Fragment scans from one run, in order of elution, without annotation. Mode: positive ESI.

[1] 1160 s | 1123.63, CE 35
* '994.60': 7
* '995.62': 6
* '1037.58': 5
* '1038.60': 3
* '1065.67': 100
* '1066.65': 62
* '1067.62': 20
* '1095.75': 3
* '1096.60': 2
* '1105.69': 23
* '1106.65': 14
* '1107.68': 4

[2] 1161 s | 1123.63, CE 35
* '863.46': 3
* '898.59': 2
* '994.55': 7
* '995.59': 5
* '996.70': 2
* '1037.65': 4
* '1038.68': 3
* '1065.59': 100
* '1066.63': 65
* '1067.69': 15
* '1095.55': 3
* '1096.57': 2
* '1105.61': 26
* '1106.64': 16
* '1107.60': 6

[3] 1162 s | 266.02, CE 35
* '249.08': 100

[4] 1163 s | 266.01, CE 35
* '249.01': 100

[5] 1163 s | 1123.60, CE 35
* '863.41': 3
* '898.67': 2
* '994.58': 6
* '995.64': 5
* '1037.67': 4
* '1038.66': 2
* '1065.67': 100
* '1066.68': 64
* '1067.65': 15
* '1095.56': 3
* '1096.75': 3
* '1105.64': 23
* '1106.71': 16
* '1107.81': 4

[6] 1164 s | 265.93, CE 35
* '248.97': 100

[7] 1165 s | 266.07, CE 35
* '249.09': 100

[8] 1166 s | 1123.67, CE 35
* '863.50': 2
* '994.56': 7
* '995.57': 4
* '1037.54': 3
* '1065.58': 100
* '1066.60': 59
* '1067.71': 17
* '1095.69': 4
* '1105.62': 22
* '1106.59': 15
* '1107.67': 5

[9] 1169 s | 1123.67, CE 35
* '863.43': 3
* '994.50': 6
* '995.61': 5
* '1037.68': 5
* '1065.65': 100
* '1066.66': 65
* '1067.65': 19
* '1095.59': 3
* '1096.68': 3
* '1105.66': 24
* '1106.69': 14
* '1107.78': 6

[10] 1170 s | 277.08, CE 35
* '98.09': 100
* '99.03': 2
* '180.06': 2
* '260.09': 84
* '261.20': 6

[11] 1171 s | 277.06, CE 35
* '97.96': 100
* '99.04': 3
* '260.05': 79
* '261.19': 7

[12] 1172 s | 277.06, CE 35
* '97.98': 100
* '98.96': 3
* '260.10': 77
* '261.17': 6

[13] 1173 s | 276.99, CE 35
* '98.04': 100
* '180.12': 2
* '260.05': 67
* '261.19': 4

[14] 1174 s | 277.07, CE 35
* '97.99': 100
* '99.09': 2
* '180.12': 2
* '260.08': 76
* '261.19': 4

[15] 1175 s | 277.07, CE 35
* '97.97': 100
* '99.09': 3
* '260.08': 79
* '261.13': 4

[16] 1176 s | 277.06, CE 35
* '97.94': 100
* '99.07': 2
* '180.04': 3
* '260.12': 71
* '261.21': 7

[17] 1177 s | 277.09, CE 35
* '98.02': 100
* '99.08': 2
* '260.09': 75
* '261.19': 4

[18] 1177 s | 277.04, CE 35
* '98.00': 100
* '99.03': 3
* '260.11': 78
* '261.11': 7

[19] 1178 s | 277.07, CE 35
* '98.09': 100
* '99.03': 3
* '180.21': 2
* '260.10': 77
* '261.19': 6

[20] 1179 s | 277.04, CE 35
* '98.10': 100
* '99.06': 3
* '180.10': 3
* '260.13': 69
* '261.19': 6

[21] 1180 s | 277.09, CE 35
* '98.01': 100
* '99.08': 4
* '180.06': 2
* '260.08': 78
* '261.25': 7

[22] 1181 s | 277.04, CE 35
* '98.09': 100
* '99.10': 2
* '260.08': 76
* '261.18': 3

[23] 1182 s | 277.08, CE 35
* '97.96': 100
* '98.97': 4
* '260.14': 73
* '261.06': 5

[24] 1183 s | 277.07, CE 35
* '98.01': 100
* '99.12': 3
* '260.08': 72
* '261.20': 7

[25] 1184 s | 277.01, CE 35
* '98.07': 100
* '99.08': 2
* '260.12': 79
* '261.20': 6

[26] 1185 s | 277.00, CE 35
* '97.98': 100
* '99.07': 3
* '260.09': 69
* '261.07': 5

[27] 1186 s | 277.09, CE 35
* '98.00': 100
* '99.12': 3
* '180.14': 2
* '260.05': 70
* '261.17': 7

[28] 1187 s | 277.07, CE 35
* '98.07': 100
* '99.00': 3
* '260.11': 71
* '261.18': 6

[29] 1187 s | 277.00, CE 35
* '98.01': 100
* '260.12': 68
* '261.18': 5

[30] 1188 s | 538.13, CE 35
* '279.19': 7
* '408.62': 100

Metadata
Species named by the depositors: Lotus japonicus
Instrument: LTQ-FT (Thermo Fisher Scientific)
Sample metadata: ecotype: MG-20; tissue: leaf; organism: Lotus japonicus
Study: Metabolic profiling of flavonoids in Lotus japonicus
